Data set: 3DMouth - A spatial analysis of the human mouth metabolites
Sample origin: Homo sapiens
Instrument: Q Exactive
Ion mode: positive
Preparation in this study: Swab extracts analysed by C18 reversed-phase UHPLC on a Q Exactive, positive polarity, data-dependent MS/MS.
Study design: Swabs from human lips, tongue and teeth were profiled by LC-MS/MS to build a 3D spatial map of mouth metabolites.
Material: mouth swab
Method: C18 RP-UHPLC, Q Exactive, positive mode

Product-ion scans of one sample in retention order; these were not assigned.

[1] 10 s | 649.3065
155.070 100
217.111 25
173.083 25
111.045 9
166.083 5
81.945 4
109.030 4

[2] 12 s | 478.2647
433.207 100
478.264 63
155.070 59
434.209 30
217.110 17
389.187 16
173.083 15
111.045 6
156.076 5
294.112 3

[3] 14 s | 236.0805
213.923 100
155.070 33
236.080 32
203.938 24
201.926 22
183.912 22
169.933 20
231.933 19
163.027 13
193.097 12

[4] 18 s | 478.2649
359.005 100
112.896 98
122.925 50
298.841 39
214.963 32
364.792 25
348.817 25
317.000 19
212.855 15
114.895 15

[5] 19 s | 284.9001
212.852 100
112.896 16
114.893 13
196.113 5
201.937 5
116.893 5
256.904 4
96.922 4
274.915 4
152.056 3

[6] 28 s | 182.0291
159.013 100
113.964 87
131.974 53
136.076 29
159.969 22
130.982 21
144.997 15
141.959 14
116.966 14
165.054 12

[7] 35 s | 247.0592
247.059 100
114.092 50
115.096 19
224.964 14
124.089 10
215.092 9
237.912 8
118.088 8
159.123 7
100.077 7

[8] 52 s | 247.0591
247.059 100
114.092 29
115.095 16
224.930 8
237.912 6
158.119 5
155.071 5
118.088 3
159.123 3
192.913 3

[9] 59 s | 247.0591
114.093 100
115.095 66
237.912 27
159.123 23
84.961 21
224.931 18
124.088 11
226.896 9
158.119 9
111.045 8

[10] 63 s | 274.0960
114.092 100
231.087 93
256.904 91
231.130 75
84.961 70
234.273 66
158.182 62
76.965 62

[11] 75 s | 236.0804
213.922 100
155.070 40
236.084 32
203.938 23
201.922 23
169.933 21
163.028 20
231.933 19
183.915 17
173.081 12

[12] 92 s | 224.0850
224.085 100
155.977 18
200.972 13
177.959 13
179.051 8
220.906 6
156.984 6
165.057 5
132.960 4
201.976 4

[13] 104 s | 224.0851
224.085 100
155.975 13
177.959 10
179.051 10
200.972 8
156.984 6
151.086 4
220.910 4
132.960 3
165.056 3

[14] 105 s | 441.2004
441.201 100
319.117 16
320.126 6
293.142 2
412.168 2
81.888 1

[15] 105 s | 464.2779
123.092 100
419.218 30
149.073 24
271.155 24
297.139 11
420.230 11
124.097 10
106.066 4

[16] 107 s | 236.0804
213.923 100
236.080 42
155.070 39
169.933 23
201.922 23
203.938 21
173.083 17
183.915 17
231.933 15
163.028 13

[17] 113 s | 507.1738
273.064 100
291.075 43
163.028 24
274.068 12
181.038 7
292.078 6

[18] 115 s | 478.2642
257.099 100
433.207 16
155.072 15
258.105 8
478.269 6
434.213 4
173.083 4
288.033 3
217.109 3
156.076 3

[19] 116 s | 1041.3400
573.120 100
701.166 92
463.086 83
551.138 83
335.038 59
423.095 39
313.057 30
279.082 28
552.140 28
702.173 27

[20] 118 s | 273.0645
163.028 100
273.064 83
181.038 32
119.002 22
126.091 12
137.012 11
145.017 8
100.991 6
164.031 5
214.058 5

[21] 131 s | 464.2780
123.092 100
271.155 30
419.218 21
149.071 21
124.097 11
297.134 9
272.163 5
106.066 3

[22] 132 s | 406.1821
406.184 100
319.117 33
389.181 21
155.072 19
140.070 9
320.124 9
173.083 7
390.185 4
217.109 3
129.092 3

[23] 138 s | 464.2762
123.092 100
271.155 31
149.071 17
419.221 13
140.069 12
297.139 8
124.097 6
420.230 5
102.093 5

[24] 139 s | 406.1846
406.184 100
319.116 48
155.070 13
389.180 12
320.119 11
251.084 5
217.111 4
173.083 4
284.103 3
273.068 2

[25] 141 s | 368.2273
239.089 100
217.107 52
151.089 17
173.083 14
155.071 13
240.096 9
258.971 9
218.114 9
177.056 5
289.040 4

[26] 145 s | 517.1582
301.059 100
319.070 36
302.062 14
320.073 5
273.064 3

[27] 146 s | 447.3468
301.059 100
319.070 42
103.076 24
89.060 18
133.086 14
155.072 13
302.062 11
147.103 7
149.073 6
273.069 6

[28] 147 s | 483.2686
167.081 100
83.086 20
149.071 13
249.160 13
168.085 10

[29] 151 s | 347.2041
88.076 100
262.118 35
114.093 6

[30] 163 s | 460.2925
123.092 100
103.076 94
147.102 37
149.071 24
147.047 15
271.159 15
191.076 12
179.076 12
89.061 12
135.049 11

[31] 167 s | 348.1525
348.153 100
232.069 44
188.079 21
175.045 7
233.073 6
157.084 3
214.059 3
89.060 3
331.125 3
189.083 3

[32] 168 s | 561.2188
219.076 100
237.087 56
107.071 50
281.113 43
89.060 30
193.097 21
220.079 13
238.090 8
282.116 7
175.050 7

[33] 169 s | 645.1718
365.065 100
191.023 94
163.028 66
181.038 20
383.076 19
366.068 18
209.033 17
119.002 7
145.017 6
192.026 6

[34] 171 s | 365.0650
163.028 100
191.023 97
365.065 33
181.038 31
209.033 20
119.002 15
137.012 9
84.960 8
145.017 8
192.026 7

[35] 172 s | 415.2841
297.134 100
123.092 99
370.223 82
103.076 69
100.076 56
149.071 47
248.139 34
147.102 27
371.227 26
298.137 25

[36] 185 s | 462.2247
123.092 100
149.071 26
271.155 15
314.161 7
124.095 7
167.118 6
166.097 6
297.134 5
108.068 4
106.065 3

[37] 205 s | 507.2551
507.256 100
465.218 1

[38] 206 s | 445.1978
123.092 100
149.071 39
297.134 10
271.155 10
124.095 8
445.197 7
103.076 6
323.113 6
106.065 6
108.068 6

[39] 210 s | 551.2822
551.282 100
550.282 2

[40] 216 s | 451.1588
451.158 100
155.070 27
219.076 26
173.081 15
217.107 13
261.133 6
111.044 6
433.206 5
103.076 5
237.087 3

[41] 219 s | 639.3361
639.335 100
123.093 1

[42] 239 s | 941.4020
123.092 100
445.198 39
149.071 28
297.134 15
271.155 13
446.201 12
323.114 7
124.095 7
108.068 5
106.065 5

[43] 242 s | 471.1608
471.162 100
219.076 17
155.070 10
103.076 8
89.060 7
217.107 5
173.081 5
261.133 4
220.079 4
244.066 4

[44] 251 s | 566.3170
155.070 100
173.081 31
217.107 28
156.074 19
111.044 16
89.060 13
389.180 9
521.259 9
566.316 8
83.050 7

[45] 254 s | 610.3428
155.070 100
173.081 35
217.107 26
156.074 19
89.060 17
111.044 16
610.342 11
389.180 11
261.133 8
565.285 8

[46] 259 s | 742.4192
155.070 100
173.081 41
217.107 31
89.060 27
742.421 26
111.044 17
156.074 15
261.133 14
133.086 14
389.180 12

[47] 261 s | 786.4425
155.070 100
173.081 39
89.060 29
217.107 29
111.044 16
261.133 15
156.074 14
133.086 14
786.447 13
389.180 11

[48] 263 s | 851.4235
851.424 100
155.070 2
86.097 1
173.081 1
89.060 1
217.107 1
156.076 1
219.080 1

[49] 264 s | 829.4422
155.070 100
173.081 39
89.060 31
217.107 27
111.044 17
133.086 15
261.133 15
389.180 9
137.060 9
156.074 8

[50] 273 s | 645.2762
155.070 100
219.076 78
149.071 58
217.107 53
365.170 52
193.097 48
173.081 28
111.044 26
259.107 23
281.113 20

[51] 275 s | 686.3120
155.070 100
219.076 67
217.107 49
173.081 41
389.180 24
669.286 23
261.133 18
111.044 17
433.206 12
281.113 11

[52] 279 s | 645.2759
155.070 100
219.076 90
217.107 68
149.071 67
365.170 55
193.097 52
173.081 38
259.107 32
111.044 30
281.113 23

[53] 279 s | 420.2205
155.070 100
173.081 77
156.074 58
111.044 53
174.084 49
175.086 43
157.075 41
219.112 37
218.110 32
217.107 31

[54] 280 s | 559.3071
167.081 100
359.134 39
149.071 20
123.092 16
360.137 9
168.085 9
297.134 8
441.213 8
83.086 7
315.145 5

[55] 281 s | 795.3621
155.070 100
173.081 55
217.107 44
433.206 24
111.044 19
389.180 14
259.107 13
156.074 7
129.055 7
649.306 6

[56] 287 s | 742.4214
155.070 100
173.081 71
217.107 40
89.060 30
111.044 29
261.133 16
133.086 15
129.055 15
101.060 13
433.206 10

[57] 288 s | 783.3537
155.070 100
173.081 54
217.107 46
111.044 45
259.108 38
401.181 36
617.280 25
193.097 24
149.071 22
365.171 21

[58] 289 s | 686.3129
155.070 100
219.076 73
217.107 49
173.081 41
389.180 26
261.133 21
669.286 21
111.044 18
281.113 13
433.206 13

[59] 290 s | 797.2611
361.117 100
251.080 75
471.153 25
273.064 19
362.120 16
163.028 8
252.083 7
472.156 7
317.090 6
155.070 6

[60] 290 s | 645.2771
155.070 100
217.107 61
219.076 60
149.071 46
193.097 40
173.081 37
344.130 30
259.108 29
365.170 29
111.044 27

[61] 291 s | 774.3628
155.070 100
219.076 58
217.107 42
173.081 37
261.133 27
433.206 19
477.232 16
418.161 15
111.046 15
281.113 13

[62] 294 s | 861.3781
155.070 100
219.076 44
149.071 39
217.107 37
259.107 35
193.097 31
173.081 30
365.170 26
111.044 25
433.206 16

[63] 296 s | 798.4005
155.070 100
173.081 34
217.107 28
111.044 18
259.107 15
156.074 11
781.383 10
83.050 7
261.134 6
433.207 6

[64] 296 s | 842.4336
155.070 100
173.081 37
217.107 29
111.044 16
89.060 10
156.074 9
261.133 9
825.410 8
389.180 7
433.206 7

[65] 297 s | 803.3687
803.366 100
200.237 11
155.070 2
201.240 1
173.083 1

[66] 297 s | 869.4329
155.070 100
173.081 34
217.107 29
111.044 16
89.060 13
261.133 10
156.074 8
83.050 7
433.206 7
389.180 6

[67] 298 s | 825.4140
155.070 100
173.081 34
217.107 29
111.044 17
89.060 10
156.074 9
261.133 8
83.050 7
433.206 6
389.180 6

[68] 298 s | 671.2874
671.288 100

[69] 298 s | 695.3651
155.070 100
649.306 36
217.107 31
173.081 27
156.074 18
111.044 17
650.309 12
218.110 7
83.050 6
433.206 5

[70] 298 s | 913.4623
155.070 100
173.081 36
217.107 29
111.044 17
89.060 15
261.133 11
156.074 9
133.086 7
433.207 7
83.050 7

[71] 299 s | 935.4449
935.445 100
155.070 2
173.083 1
156.076 1

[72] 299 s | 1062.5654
155.070 100
173.081 36
217.107 27
89.060 19
111.044 16
261.133 12
133.086 10
156.073 8
137.060 8
199.096 7

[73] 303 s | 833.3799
155.070 100
173.081 42
111.044 42
217.107 37
833.378 23
129.055 18
229.107 14
433.206 11
83.050 9
156.073 8

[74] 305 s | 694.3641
155.070 100
649.306 51
217.107 38
173.081 33
694.366 21
650.310 20
111.044 16
156.073 9
433.207 9
605.280 9

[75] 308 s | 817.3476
155.070 100
219.076 52
193.097 31
149.071 28
173.081 28
217.107 27
259.107 22
111.044 17
365.170 15
321.144 12

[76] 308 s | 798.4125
155.070 100
173.081 32
217.107 32
693.333 19
433.206 18
261.133 14
111.044 13
649.305 11
694.336 10
156.076 9

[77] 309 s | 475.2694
123.093 100
155.070 32
123.082 29
149.071 23
113.060 12
173.081 9
475.270 9
124.097 8
271.144 8
217.107 7

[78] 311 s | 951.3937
951.393 100
907.403 2
155.070 2
86.098 1
908.422 1
217.110 1
136.077 1
111.046 1
120.082 1
149.072 1

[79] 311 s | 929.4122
155.070 100
219.076 42
217.107 38
173.081 29
111.044 18
433.207 17
261.133 8
156.074 8
649.306 7
389.180 7

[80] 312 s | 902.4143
155.070 100
219.076 47
217.107 38
173.081 35
111.044 16
433.206 14
261.133 12
389.180 12
885.386 10
156.074 8

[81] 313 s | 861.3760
155.070 100
219.076 46
217.107 42
149.071 41
259.107 38
193.097 32
173.081 29
365.170 29
111.044 26
433.206 19

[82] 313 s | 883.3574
883.357 100
155.070 33
217.107 14
219.076 14
173.081 11
433.206 5
111.044 5
389.180 4
261.133 3
605.281 2

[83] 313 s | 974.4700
155.070 100
217.107 45
219.076 40
173.081 36
433.207 23
111.044 16
649.305 12
261.133 11
389.180 9
929.412 8

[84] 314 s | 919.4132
919.413 100
155.070 1
473.198 1
615.262 1
685.306 1
689.298 1
543.243 1
469.206 1
84.082 1
831.378 1

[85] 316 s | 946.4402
155.070 100
219.076 43
217.107 40
173.081 30
433.206 20
111.044 17
649.307 10
156.076 9
261.133 9
281.113 7

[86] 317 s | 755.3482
755.345 100
155.070 29
217.107 13
173.081 10
433.206 9
111.044 5
261.133 3
649.305 3
156.074 3
149.071 2

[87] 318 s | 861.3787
155.070 100
219.076 46
217.107 45
149.071 45
259.108 41
173.081 33
365.170 31
193.097 29
111.044 23
433.205 20

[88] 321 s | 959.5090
155.070 100
173.081 70
633.311 46
217.107 43
123.081 36
111.044 25
149.071 21
271.144 20
634.315 19
327.206 17

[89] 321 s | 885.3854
155.070 100
219.076 46
217.107 36
173.081 34
111.044 17
389.180 11
433.206 11
156.074 9
261.133 9
325.139 7

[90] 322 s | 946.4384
155.070 100
219.076 47
217.107 41
173.081 30
433.206 20
111.044 18
649.306 9
261.133 9
156.074 9
281.113 8

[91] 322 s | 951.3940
951.393 100
907.401 2
155.070 1
908.405 1
473.206 1
219.080 1
486.192 1

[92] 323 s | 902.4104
155.070 100
219.076 47
217.107 40
173.081 35
111.044 16
389.180 15
433.206 15
261.133 12
156.073 8
885.385 8

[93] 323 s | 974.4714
155.070 100
219.076 46
217.107 40
173.081 30
433.206 24
111.044 17
649.306 11
261.133 11
281.113 9
156.074 9

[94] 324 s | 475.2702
123.093 100
123.082 35
155.070 20
149.071 19
271.143 8
124.097 8
297.131 6
475.270 6
219.076 5
111.044 5

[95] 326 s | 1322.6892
155.070 100
173.081 32
217.107 24
89.060 16
111.044 16
261.133 10
133.086 9
137.060 8
199.096 7
83.050 7

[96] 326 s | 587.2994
155.070 100
173.081 42
111.044 25
217.107 25
156.074 21
208.102 15
83.050 12
129.055 11
100.053 10
89.060 10

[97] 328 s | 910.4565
155.070 100
217.107 25
173.081 23
111.044 17
156.074 12
865.405 11
433.206 7
83.050 7
389.180 6
261.133 5

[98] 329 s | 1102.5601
155.070 100
173.081 33
217.107 26
111.044 16
89.060 9
261.133 8
156.074 8
433.207 7
83.050 7
389.180 6

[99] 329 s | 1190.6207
155.070 100
173.081 31
217.107 26
111.044 15
89.060 11
261.133 9
156.074 8
433.206 7
389.180 7
137.060 7

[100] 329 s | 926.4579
155.070 100
173.081 27
217.107 24
111.044 14
156.074 9
909.431 9
433.207 7
865.405 6
83.050 6
389.180 5

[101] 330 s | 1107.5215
1107.518 100
155.070 6
242.288 5
200.240 5
173.083 2
111.045 1
217.109 1
243.290 1
114.092 1
555.696 1

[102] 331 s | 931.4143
931.414 100
155.070 10
217.107 3
173.081 3
111.044 2
156.076 2
219.080 1
89.061 1
261.138 1
129.056 1

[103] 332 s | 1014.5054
155.070 100
173.081 33
217.107 26
111.044 15
433.207 9
156.076 8
261.133 7
389.180 7
997.482 6
83.050 6

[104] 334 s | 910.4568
155.070 100
217.107 25
173.081 24
111.044 14
865.405 12
156.074 12
433.206 8
389.180 6
83.050 6
261.133 5

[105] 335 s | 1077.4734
155.070 100
219.076 35
259.107 31
217.107 31
149.071 28
173.081 26
193.097 24
111.044 21
365.170 21
433.206 11

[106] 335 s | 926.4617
155.070 100
173.081 30
217.107 29
111.044 16
433.206 11
389.180 8
156.073 7
909.431 7
261.133 7
129.055 6

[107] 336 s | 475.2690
123.092 100
123.081 16
149.071 14
124.095 9
271.144 7
108.068 6
155.070 4
106.065 4
475.269 3

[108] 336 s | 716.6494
155.070 100
103.076 38
173.081 36
217.107 32
111.044 28
219.076 23
89.061 22
149.073 15
129.056 13
83.051 12

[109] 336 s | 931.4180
931.414 100
155.070 21
173.081 8
217.110 6
156.076 5
111.046 5
219.079 4
270.318 2
129.056 1
689.311 1

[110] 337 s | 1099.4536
1099.457 100
155.070 48
219.076 19
217.107 18
173.081 15
111.044 9
389.180 6
433.206 6
83.050 4
127.077 3

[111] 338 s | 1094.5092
155.070 100
217.107 36
259.107 36
219.076 34
149.071 29
173.081 29
193.097 26
365.170 26
111.044 22
433.206 13

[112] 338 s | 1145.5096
155.070 100
219.076 35
217.107 30
173.081 27
111.044 17
433.206 11
156.074 7
83.050 7
261.133 6
389.180 6

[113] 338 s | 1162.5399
155.070 100
219.076 37
217.107 31
173.081 26
111.044 17
433.206 13
156.074 8
261.133 7
83.050 6
649.306 6

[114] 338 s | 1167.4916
1167.494 100
155.070 7
151.035 2
377.095 2
173.082 2
261.073 1
674.375 1
906.395 1
179.002 1
219.077 1

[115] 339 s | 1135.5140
1135.514 100
270.315 16
271.318 4
155.072 3
689.307 2
615.267 1
473.206 1
685.312 1
173.083 1
905.411 1

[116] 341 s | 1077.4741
155.070 100
259.107 38
219.076 37
217.107 36
149.071 33
173.081 30
193.097 26
111.044 23
365.170 22
433.206 14

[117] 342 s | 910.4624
155.070 100
217.107 26
173.081 25
865.406 25
111.044 15
866.412 11
433.206 10
156.073 8
910.469 7
389.181 6

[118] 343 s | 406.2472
155.070 100
129.091 49
345.190 45
389.180 19
217.107 13
346.194 10
156.073 10
173.081 9
111.044 7
130.094 5
